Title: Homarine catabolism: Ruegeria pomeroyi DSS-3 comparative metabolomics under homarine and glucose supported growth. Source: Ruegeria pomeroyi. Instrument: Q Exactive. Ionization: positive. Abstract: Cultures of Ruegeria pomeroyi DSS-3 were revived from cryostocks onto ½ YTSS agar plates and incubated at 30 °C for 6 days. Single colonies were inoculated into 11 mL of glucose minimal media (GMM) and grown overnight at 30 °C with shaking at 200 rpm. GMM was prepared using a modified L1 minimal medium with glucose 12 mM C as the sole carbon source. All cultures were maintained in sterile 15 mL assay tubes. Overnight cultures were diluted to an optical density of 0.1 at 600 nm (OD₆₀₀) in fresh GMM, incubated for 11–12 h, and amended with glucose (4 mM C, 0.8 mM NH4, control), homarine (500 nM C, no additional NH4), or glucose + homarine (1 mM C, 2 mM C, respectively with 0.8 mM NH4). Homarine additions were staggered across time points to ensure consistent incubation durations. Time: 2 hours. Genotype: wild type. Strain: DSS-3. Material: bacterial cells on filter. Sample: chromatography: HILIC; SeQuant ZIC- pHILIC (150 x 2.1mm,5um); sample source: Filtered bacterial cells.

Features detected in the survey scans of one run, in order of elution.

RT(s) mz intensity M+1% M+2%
1238 84.064 9.3e4 - -
1238 197.101 5.8e4 - -
1238 138.105 4.6e4 - -
1238 140.082 4.4e4 - -
1238 105.043 3.8e4 - -
1238 229.091 3.6e4 - -
1238 187.132 3.4e4 - -
1238 286.249 2.8e4 - -
1238 61.062 2.5e4 - -
1238 219.083 2.3e4 - -
1238 107.061 1.7e4 - -
1240 64.017 1.4e5 - -
1240 229.199 3.9e4 - -
1240 147.092 3.1e4 - -
1240 277.098 1.7e4 - -
1241 88.076 1.1e5 - -
1242 61.042 3.1e4 - -
1243 112.062 4.0e4 - -
1244 100.076 1.1e5 - -
1244 112.112 5.1e4 - -
1246 60.067 4.9e4 - -
1246 164.136 1.9e4 - -
1247 234.185 1.6e4 - -
1253 60.058 2.1e5 - -
1261 402.884 1.6e4 - -
1262 138.105 1.9e4 - -
1265 159.030 1.7e4 - -
1266 136.950 3.5e4 - -
1269 316.188 1.9e4 - -
1277 216.095 2.0e4 - -
1278 122.547 2.8e4 - -
1282 80.050 1.2e5 - -
1286 60.067 3.8e4 - -
1288 259.916 2.1e4 - -
1292 222.965 3.0e4 - -
1293 119.083 2.1e4 - -
1294 123.055 6.8e4 - -
1297 73.077 1.9e5 - -
1297 141.114 1.7e5 - -
1297 176.139 1.5e5 - -
